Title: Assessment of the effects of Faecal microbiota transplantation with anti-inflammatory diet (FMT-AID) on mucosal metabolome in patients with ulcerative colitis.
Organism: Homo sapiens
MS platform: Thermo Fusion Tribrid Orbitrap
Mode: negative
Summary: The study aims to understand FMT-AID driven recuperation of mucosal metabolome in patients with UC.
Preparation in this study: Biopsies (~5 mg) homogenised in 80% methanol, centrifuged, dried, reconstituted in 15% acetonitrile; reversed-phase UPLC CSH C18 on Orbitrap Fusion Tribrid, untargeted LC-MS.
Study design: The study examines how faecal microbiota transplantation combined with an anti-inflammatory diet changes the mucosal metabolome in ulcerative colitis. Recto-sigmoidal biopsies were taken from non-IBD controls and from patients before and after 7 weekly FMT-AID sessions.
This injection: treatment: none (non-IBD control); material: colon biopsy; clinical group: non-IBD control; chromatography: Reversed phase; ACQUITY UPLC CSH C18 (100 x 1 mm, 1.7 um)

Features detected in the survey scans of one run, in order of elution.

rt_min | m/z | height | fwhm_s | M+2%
7.30 | 146.923 | 4.0e4 | 12 | -
7.30 | 460.242 | 3.5e4 | 9 | -
7.30 | 486.221 | 2.7e4 | 9 | -
7.30 | 174.960 | 8.2e3 | 41 | -
7.30 | 324.529 | 8.0e3 | 101 | -
7.30 | 153.056 | 6.3e3 | 21 | -
7.30 | 197.902 | 5.9e3 | 16 | -
7.30 | 195.989 | 5.6e3 | 30 | -
7.33 | 746.338 | 3.8e4 | 11 | -
7.33 | 427.219 | 1.4e4 | 7 | -
7.33 | 182.082 | 1.0e4 | 12 | -
7.33 | 181.051 | 6.2e3 | 9 | -
7.35 | 90.993 | 3.2e4 | 7 | -
7.35 | 145.050 | 2.4e4 | 34 | -
7.35 | 784.150 | 8.5e3 | 108 | -
7.35 | 116.931 | 8.5e3 | 23 | -
7.35 | 174.982 | 6.1e3 | 14 | -
7.35 | 320.953 | 5.7e3 | 27 | -
7.35 | 271.228 | 5.6e3 | 21 | -
7.35 | 240.929 | 5.4e3 | 23 | -
7.38 | 174.002 | 3.9e4 | 149 | -
7.38 | 174.951 | 2.0e4 | 293 | -
7.38 | 203.093 | 1.8e4 | 11 | -
7.38 | 256.029 | 1.6e4 | 76 | -
7.38 | 506.189 | 1.4e4 | 14 | -
7.38 | 659.305 | 1.3e4 | 9 | -
7.38 | 528.268 | 1.2e4 | 7 | -
7.38 | 138.980 | 1.1e4 | 309 | -
7.38 | 160.066 | 5.9e3 | 21 | -
7.38 | 147.066 | 5.0e3 | 20 | -
7.41 | 277.156 | 3.9e4 | 11 | -
7.41 | 436.173 | 2.8e4 | 11 | -
7.41 | 321.094 | 2.0e4 | 14 | -
7.41 | 391.199 | 1.5e4 | 7 | -
7.41 | 113.061 | 9.8e3 | 156 | -
7.41 | 162.934 | 8.6e3 | 39 | -
7.41 | 662.158 | 7.1e3 | 11 | -
7.41 | 644.852 | 5.5e3 | 16 | -
7.41 | 104.021 | 5.3e3 | 21 | -
7.44 | 161.045 | 6.6e4 | 211 | -
7.44 | 208.062 | 4.1e4 | 11 | -
7.44 | 128.959 | 1.9e4 | 416 | -
7.44 | 448.146 | 1.2e4 | 53 | -
7.44 | 181.992 | 8.0e3 | 34 | -
7.44 | 111.045 | 6.4e3 | 20 | -
7.44 | 102.938 | 6.1e3 | 18 | -
7.44 | 172.061 | 6.1e3 | 41 | -
7.44 | 255.233 | 6.0e3 | 23 | -
7.44 | 196.922 | 5.8e3 | 27 | -
7.44 | 205.087 | 5.1e3 | 21 | -
7.47 | 90.994 | 4.2e4 | 27 | -
7.47 | 192.067 | 3.9e4 | 12 | -
7.47 | 137.991 | 6.5e3 | 20 | -
7.50 | 152.978 | 4.2e4 | 293 | -
7.50 | 279.081 | 3.2e4 | 7 | -
7.50 | 357.215 | 1.5e4 | 12 | -
7.50 | 306.938 | 1.2e4 | 169 | -
7.50 | 125.035 | 9.8e3 | 329 | -
7.50 | 292.987 | 7.8e3 | 135 | -
7.50 | 227.129 | 6.6e3 | 16 | -
7.53 | 346.115 | 1.7e4 | 12 | -
7.53 | 340.224 | 1.6e4 | 7 | -
7.53 | 473.226 | 1.4e4 | 7 | -
7.53 | 373.151 | 1.2e4 | 12 | -
7.53 | 209.082 | 8.6e3 | 7 | -
7.56 | 319.096 | 4.7e4 | 16 | -
7.56 | 330.204 | 2.8e4 | 11 | -
7.56 | 300.193 | 2.3e4 | 14 | -
7.56 | 314.209 | 1.2e4 | 23 | -
7.56 | 582.881 | 1.1e4 | 126 | -
7.56 | 520.910 | 6.8e3 | 16 | -
7.59 | 209.046 | 2.7e4 | 12 | -
7.59 | 247.119 | 2.7e4 | 9 | -
7.59 | 224.057 | 2.4e4 | 11 | -
7.59 | 514.300 | 1.5e4 | 7 | -
7.59 | 222.950 | 1.1e4 | 30 | -
7.59 | 271.929 | 9.5e3 | 197 | -
7.59 | 147.045 | 7.1e3 | 9 | -
7.59 | 393.124 | 6.7e3 | 14 | -
7.62 | 91.013 | 3.9e4 | 34 | -
7.62 | 684.319 | 8.4e3 | 7 | -
7.62 | 154.996 | 8.1e3 | 142 | -
7.62 | 150.983 | 6.7e3 | 37 | -
7.62 | 323.029 | 6.2e3 | 12 | -
7.65 | 204.067 | 4.1e4 | 9 | -
7.65 | 871.454 | 1.7e4 | 7 | -
7.65 | 345.156 | 1.5e4 | 9 | -
7.65 | 689.316 | 1.3e4 | 9 | -
7.65 | 249.964 | 6.4e3 | 18 | -
7.68 | 283.119 | 8.0e4 | 16 | -
7.68 | 196.985 | 1.8e4 | 52 | -
7.68 | 206.082 | 1.1e4 | 7 | -
7.68 | 184.098 | 1.1e4 | 14 | -
7.68 | 316.532 | 8.9e3 | 36 | -
7.68 | 174.960 | 8.6e3 | 16 | -
7.68 | 192.993 | 8.2e3 | 66 | -
7.68 | 213.077 | 6.5e3 | 30 | -
7.71 | 358.199 | 1.8e4 | 14 | -
7.71 | 515.271 | 1.1e4 | 7 | -
7.71 | 163.061 | 7.1e3 | 11 | -
7.71 | 128.928 | 5.2e3 | 16 | -
7.74 | 146.923 | 4.3e4 | 37 | -
7.74 | 247.082 | 3.4e4 | 11 | -
7.74 | 348.193 | 2.2e4 | 7 | -
7.74 | 438.979 | 1.5e4 | 55 | -
7.74 | 247.023 | 1.3e4 | 9 | -
7.74 | 364.188 | 1.0e4 | 12 | -
7.74 | 116.931 | 8.5e3 | 23 | -
7.74 | 371.230 | 8.3e3 | 11 | -
7.74 | 139.040 | 7.8e3 | 76 | -
7.74 | 68.996 | 7.1e3 | 41 | -
7.74 | 100.935 | 6.3e3 | 11 | -
7.77 | 157.051 | 2.6e4 | 437 | -
7.77 | 182.989 | 2.4e4 | 57 | -
7.77 | 342.240 | 1.4e4 | 16 | -
7.77 | 130.929 | 9.6e3 | 114 | -
7.77 | 153.003 | 9.2e3 | 115 | -
7.77 | 528.711 | 8.3e3 | 11 | -
7.77 | 160.040 | 6.8e3 | 11 | -
7.77 | 323.118 | 6.6e3 | 18 | -
7.77 | 146.025 | 6.5e3 | 16 | -
7.77 | 132.868 | 5.6e3 | 16 | -
7.80 | 321.146 | 3.6e4 | 11 | -
7.80 | 195.064 | 2.1e4 | 9 | -
7.80 | 189.077 | 1.8e4 | 12 | -
7.80 | 246.968 | 1.5e4 | 222 | -
7.80 | 228.994 | 1.2e4 | 48 | -
7.80 | 202.961 | 9.6e3 | 146 | -
7.80 | 208.054 | 7.0e3 | 30 | -
7.80 | 207.015 | 6.5e3 | 9 | -
7.80 | 323.162 | 6.2e3 | 9 | -
7.80 | 203.087 | 6.1e3 | 36 | -
7.83 | 449.204 | 8.8e4 | 9 | -
7.83 | 138.020 | 8.0e4 | 11 | -
7.83 | 270.096 | 2.7e4 | 9 | -
7.83 | 145.050 | 1.9e4 | 7 | -
7.83 | 164.035 | 1.5e4 | 57 | -
7.83 | 89.015 | 1.3e4 | 18 | -
7.83 | 174.930 | 6.3e3 | 44 | -
7.86 | 90.993 | 3.8e4 | 12 | -
7.86 | 91.002 | 3.6e4 | 11 | -
7.86 | 334.187 | 2.5e4 | 7 | -
7.86 | 196.025 | 1.4e4 | 16 | -
7.86 | 246.992 | 1.2e4 | 115 | -
7.89 | 230.956 | 7.2e4 | 258 | -
7.89 | 306.077 | 1.1e4 | 43 | -
7.89 | 257.007 | 7.4e3 | 137 | -
7.89 | 320.953 | 7.0e3 | 21 | -
7.89 | 142.975 | 6.2e3 | 9 | -
7.92 | 91.013 | 4.3e4 | 18 | -
7.92 | 910.490 | 3.2e4 | 7 | -
7.92 | 157.087 | 1.8e4 | 48 | -
7.92 | 135.045 | 1.5e4 | 117 | -
7.92 | 270.971 | 1.1e4 | 96 | -
7.92 | 139.015 | 6.6e3 | 12 | -
7.95 | 280.938 | 2.3e4 | 114 | -
7.95 | 652.340 | 1.6e4 | 7 | -
7.95 | 196.985 | 1.5e4 | 18 | -
7.95 | 275.104 | 1.1e4 | 7 | -
7.95 | 246.062 | 5.4e3 | 16 | -
7.98 | 504.283 | 3.9e4 | 7 | -
7.98 | 364.125 | 3.6e4 | 192 | -
7.98 | 127.076 | 3.6e4 | 16 | -
7.98 | 304.080 | 1.4e4 | 9 | -
7.98 | 184.950 | 8.6e3 | 80 | -
7.98 | 130.929 | 8.6e3 | 14 | -
7.98 | 200.986 | 6.7e3 | 43 | -
7.98 | 252.904 | 6.0e3 | 27 | -
7.98 | 174.056 | 5.8e3 | 9 | -
8.01 | 515.284 | 5.9e4 | 7 | -
8.01 | 239.054 | 1.8e4 | 12 | -
8.01 | 254.939 | 1.6e4 | 67 | -
8.01 | 288.937 | 6.2e3 | 14 | -
8.01 | 209.927 | 6.1e3 | 18 | -
8.01 | 195.030 | 5.5e3 | 21 | -
8.04 | 91.013 | 3.1e4 | 7 | -
8.04 | 243.033 | 2.8e4 | 89 | -
8.04 | 269.103 | 2.3e4 | 12 | -
8.04 | 696.367 | 1.9e4 | 7 | -
8.04 | 679.376 | 1.4e4 | 7 | -
8.04 | 305.151 | 1.1e4 | 12 | -
8.04 | 669.348 | 1.0e4 | 7 | -
8.04 | 174.960 | 8.5e3 | 20 | -
8.04 | 159.979 | 7.3e3 | 83 | -
8.04 | 115.923 | 6.4e3 | 25 | -
8.07 | 227.093 | 5.6e4 | 12 | -
8.07 | 151.040 | 4.3e4 | 98 | -
8.07 | 168.030 | 3.1e4 | 20 | -
8.07 | 89.015 | 1.2e4 | 76 | -
8.07 | 299.924 | 9.4e3 | 181 | -
8.09 | 385.162 | 3.3e4 | 9 | -
8.09 | 723.402 | 3.0e4 | 7 | -
8.09 | 237.077 | 1.2e4 | 11 | -
8.09 | 197.043 | 1.2e4 | 67 | -
8.09 | 310.130 | 9.1e3 | 12 | -
8.09 | 255.233 | 8.2e3 | 37 | -
8.09 | 292.987 | 7.9e3 | 21 | -
8.09 | 177.056 | 7.9e3 | 52 | -
8.09 | 262.070 | 7.3e3 | 12 | -
8.09 | 464.879 | 6.8e3 | 20 | -
8.09 | 191.020 | 5.5e3 | 14 | -
8.12 | 217.108 | 3.2e4 | 11 | -
8.12 | 222.950 | 8.9e3 | 62 | -
8.12 | 167.035 | 8.2e3 | 146 | -
8.12 | 116.942 | 7.7e3 | 75 | -
8.12 | 266.538 | 7.6e3 | 44 | -
8.12 | 253.145 | 7.1e3 | 9 | -
8.12 | 181.977 | 6.4e3 | 18 | -
8.12 | 115.934 | 6.3e3 | 16 | -
8.12 | 174.982 | 6.3e3 | 27 | -
8.15 | 360.130 | 3.0e4 | 9 | -
8.15 | 303.139 | 2.8e4 | 9 | -
8.15 | 387.166 | 2.6e4 | 9 | -
8.15 | 198.041 | 1.3e4 | 9 | -
8.15 | 259.010 | 1.0e4 | 59 | -
8.15 | 379.922 | 7.2e3 | 27 | -
8.15 | 196.922 | 7.0e3 | 16 | -
8.15 | 181.051 | 6.6e3 | 12 | -
8.15 | 153.056 | 6.1e3 | 25 | -
8.15 | 163.061 | 5.9e3 | 25 | -
8.15 | 234.912 | 5.8e3 | 27 | -
8.18 | 261.135 | 8.7e4 | 9 | -
8.18 | 90.994 | 3.9e4 | 62 | -
8.18 | 200.093 | 3.7e4 | 21 | -
8.18 | 767.429 | 3.5e4 | 7 | -
8.18 | 381.116 | 2.1e4 | 9 | -
8.18 | 659.786 | 1.8e4 | 7 | -
8.18 | 374.176 | 1.8e4 | 7 | -
8.18 | 398.106 | 1.5e4 | 9 | -
8.18 | 323.161 | 1.5e4 | 7 | -
8.18 | 229.108 | 1.1e4 | 27 | -
8.18 | 153.092 | 1.0e4 | 14 | -
8.18 | 248.078 | 9.3e3 | 204 | -
8.18 | 181.014 | 8.1e3 | 59 | -
8.18 | 154.996 | 7.3e3 | 21 | -
8.21 | 322.115 | 3.6e4 | 169 | -
8.21 | 373.141 | 2.3e4 | 9 | -
8.21 | 91.006 | 2.0e4 | 11 | -
8.21 | 116.930 | 1.5e4 | 25 | -
8.21 | 213.056 | 1.2e4 | 11 | -
8.21 | 156.103 | 9.9e3 | 14 | -
8.21 | 178.957 | 7.4e3 | 48 | -
8.21 | 73.029 | 7.1e3 | 25 | -
8.21 | 90.908 | 6.4e3 | 69 | -
8.21 | 170.986 | 6.1e3 | 16 | -
8.24 | 811.456 | 4.9e4 | 9 | -
8.24 | 569.367 | 4.8e4 | 5 | -
8.24 | 234.077 | 2.5e4 | 18 | -
8.24 | 317.114 | 2.4e4 | 18 | -
8.24 | 195.066 | 1.7e4 | 9 | -
8.24 | 286.112 | 1.7e4 | 7 | -
8.24 | 175.098 | 1.3e4 | 30 | -
8.24 | 151.076 | 1.2e4 | 7 | -
8.24 | 258.021 | 1.2e4 | 91 | -
8.24 | 221.082 | 1.0e4 | 23 | -
8.24 | 237.062 | 9.6e3 | 43 | -
8.24 | 126.979 | 7.5e3 | 12 | -
8.24 | 341.124 | 6.0e3 | 11 | -
8.27 | 91.014 | 3.4e4 | 11 | -
8.27 | 294.954 | 2.0e4 | 119 | -
8.27 | 183.005 | 1.1e4 | 12 | -
8.27 | 268.955 | 1.0e4 | 80 | -
8.27 | 174.960 | 8.2e3 | 30 | -
8.30 | 261.038 | 4.2e4 | 9 | -
8.30 | 855.481 | 4.2e4 | 9 | -
8.30 | 319.130 | 2.5e4 | 11 | -
8.30 | 233.057 | 1.6e4 | 84 | -
8.30 | 189.113 | 1.3e4 | 23 | -
8.30 | 149.061 | 8.8e3 | 27 | -
8.30 | 251.031 | 8.1e3 | 46 | -
8.33 | 207.030 | 2.6e4 | 20 | -
8.33 | 422.176 | 2.3e4 | 7 | -
8.33 | 231.124 | 1.7e4 | 9 | -
8.33 | 166.998 | 1.6e4 | 123 | -
8.33 | 150.002 | 1.5e4 | 14 | -
8.33 | 199.007 | 1.2e4 | 210 | -
8.33 | 210.041 | 8.9e3 | 18 | -
8.33 | 229.012 | 7.2e3 | 14 | -
8.36 | 899.508 | 3.6e4 | 9 | -
8.36 | 267.044 | 3.2e4 | 85 | -
8.36 | 337.123 | 2.2e4 | 7 | -
8.36 | 407.007 | 1.8e4 | 83 | -
8.36 | 608.240 | 1.8e4 | 11 | -
8.36 | 213.964 | 1.5e4 | 73 | -
8.36 | 213.023 | 1.2e4 | 68 | -
8.36 | 585.253 | 1.0e4 | 11 | -
8.36 | 130.929 | 9.2e3 | 18 | -
8.39 | 591.320 | 8.6e4 | 7 | -
8.39 | 163.040 | 4.2e4 | 123 | -
8.39 | 943.534 | 4.0e4 | 7 | -
8.39 | 418.980 | 4.0e4 | 7 | -
8.39 | 435.970 | 3.3e4 | 5 | -
8.39 | 504.926 | 2.8e4 | 7 | -
8.39 | 277.067 | 2.6e4 | 7 | -
8.39 | 197.082 | 2.2e4 | 37 | -
8.39 | 355.104 | 2.1e4 | 16 | -
8.39 | 271.050 | 1.9e4 | 7 | -
8.39 | 269.151 | 1.8e4 | 9 | -
8.39 | 191.035 | 1.4e4 | 7 | -
8.39 | 125.097 | 1.2e4 | 7 | -
8.39 | 339.038 | 1.0e4 | 7 | -
8.39 | 181.087 | 9.5e3 | 52 | -
8.39 | 365.182 | 9.5e3 | 9 | -
8.39 | 166.994 | 8.8e3 | 36 | -
8.39 | 254.073 | 8.4e3 | 34 | -
8.39 | 167.108 | 6.6e3 | 9 | -
8.39 | 93.034 | 6.6e3 | 18 | -
8.42 | 91.013 | 4.4e4 | 16 | -
8.42 | 231.052 | 3.5e4 | 91 | -
8.42 | 237.113 | 2.3e4 | 11 | -
8.42 | 253.919 | 1.2e4 | 140 | -
8.45 | 381.107 | 3.6e4 | 7 | -
8.45 | 243.124 | 3.2e4 | 12 | -
8.45 | 987.560 | 3.1e4 | 7 | -
8.45 | 452.150 | 2.5e4 | 12 | -
8.45 | 213.075 | 1.2e4 | 11 | -
8.45 | 203.129 | 1.1e4 | 12 | -
8.45 | 179.071 | 9.8e3 | 46 | -
8.45 | 203.995 | 9.1e3 | 52 | -
8.45 | 236.026 | 8.3e3 | 21 | -
8.48 | 317.151 | 5.6e4 | 12 | -
8.48 | 211.098 | 3.0e4 | 14 | -
8.48 | 194.906 | 2.3e4 | 96 | -
8.48 | 772.338 | 2.0e4 | 18 | -
8.48 | 289.130 | 1.6e4 | 7 | -
8.48 | 349.907 | 1.3e4 | 144 | -
8.48 | 331.130 | 9.5e3 | 20 | -
8.48 | 267.546 | 9.2e3 | 83 | -
8.48 | 205.087 | 7.7e3 | 37 | -
8.48 | 136.040 | 7.5e3 | 20 | -
8.48 | 259.119 | 6.1e3 | 9 | -
8.48 | 302.899 | 5.6e3 | 21 | -
8.51 | 172.991 | 7.0e4 | 92 | -
8.51 | 227.129 | 3.3e4 | 11 | -
8.51 | 91.013 | 3.1e4 | 12 | -
8.51 | 266.018 | 1.7e4 | 89 | -
8.51 | 245.140 | 1.6e4 | 9 | -
8.51 | 262.070 | 1.0e4 | 28 | -
8.51 | 361.188 | 1.0e4 | 7 | -
8.51 | 102.938 | 8.4e3 | 44 | -
8.51 | 184.061 | 8.1e3 | 23 | -
8.51 | 375.166 | 7.2e3 | 7 | -
8.54 | 202.997 | 7.9e4 | 96 | -
8.54 | 199.098 | 4.6e4 | 18 | -
8.54 | 162.056 | 2.2e4 | 9 | -
8.54 | 238.932 | 1.8e4 | 185 | -
8.54 | 172.958 | 1.0e4 | 144 | -
8.54 | 520.911 | 8.9e3 | 52 | -
8.54 | 231.553 | 8.7e3 | 34 | -
8.57 | 289.166 | 3.7e4 | 7 | -
8.57 | 266.036 | 2.9e4 | 82 | -
8.57 | 267.124 | 2.5e4 | 12 | -
8.57 | 514.894 | 2.3e4 | 179 | -
8.57 | 155.071 | 1.5e4 | 50 | -
8.57 | 225.113 | 1.5e4 | 59 | -
8.57 | 194.046 | 1.1e4 | 28 | -
8.57 | 207.968 | 1.0e4 | 99 | -
8.57 | 318.154 | 9.9e3 | 11 | -
8.57 | 116.931 | 9.4e3 | 41 | -
8.57 | 224.999 | 8.7e3 | 71 | -
8.57 | 464.879 | 8.6e3 | 25 | -
8.57 | 362.941 | 8.1e3 | 20 | -
8.57 | 180.016 | 7.5e3 | 99 | -
8.57 | 243.043 | 7.5e3 | 7 | -
8.57 | 177.903 | 7.1e3 | 21 | -
8.57 | 153.003 | 6.8e3 | 27 | -
8.57 | 246.062 | 6.5e3 | 21 | -
8.60 | 140.986 | 6.5e4 | 194 | -
8.60 | 286.095 | 4.0e4 | 11 | -
8.60 | 185.082 | 3.5e4 | 50 | -
8.60 | 104.954 | 2.3e4 | 302 | -
8.60 | 360.239 | 2.1e4 | 12 | -
8.60 | 171.947 | 1.5e4 | 59 | -
8.60 | 243.947 | 1.4e4 | 332 | -
8.60 | 130.929 | 1.3e4 | 12 | -
8.60 | 104.929 | 8.7e3 | 71 | -
8.60 | 174.961 | 7.4e3 | 44 | -
8.60 | 436.877 | 6.1e3 | 25 | -
8.63 | 378.919 | 9.1e4 | 211 | -
8.63 | 446.906 | 4.3e4 | 185 | -
8.63 | 384.936 | 3.7e4 | 68 | -
8.63 | 185.038 | 2.3e4 | 64 | -
8.63 | 171.012 | 2.3e4 | 98 | -
8.63 | 306.919 | 1.9e4 | 69 | -
8.63 | 368.890 | 1.4e4 | 57 | -
8.63 | 240.075 | 9.9e3 | 25 | -
8.63 | 132.868 | 8.7e3 | 9 | -
8.63 | 288.937 | 6.3e3 | 16 | -
8.63 | 139.040 | 6.2e3 | 14 | -
8.63 | 198.923 | 5.5e3 | 14 | -
8.66 | 260.916 | 4.3e4 | 99 | -
8.66 | 319.167 | 3.2e4 | 11 | -
8.66 | 452.923 | 2.1e4 | 53 | -
8.66 | 326.904 | 2.0e4 | 57 | -
8.66 | 322.887 | 1.9e4 | 139 | -
8.66 | 232.915 | 1.9e4 | 215 | -
8.66 | 277.108 | 1.9e4 | 11 | -
8.66 | 330.899 | 1.4e4 | 60 | -
8.66 | 241.108 | 1.4e4 | 21 | -
8.66 | 209.095 | 1.4e4 | 44 | -
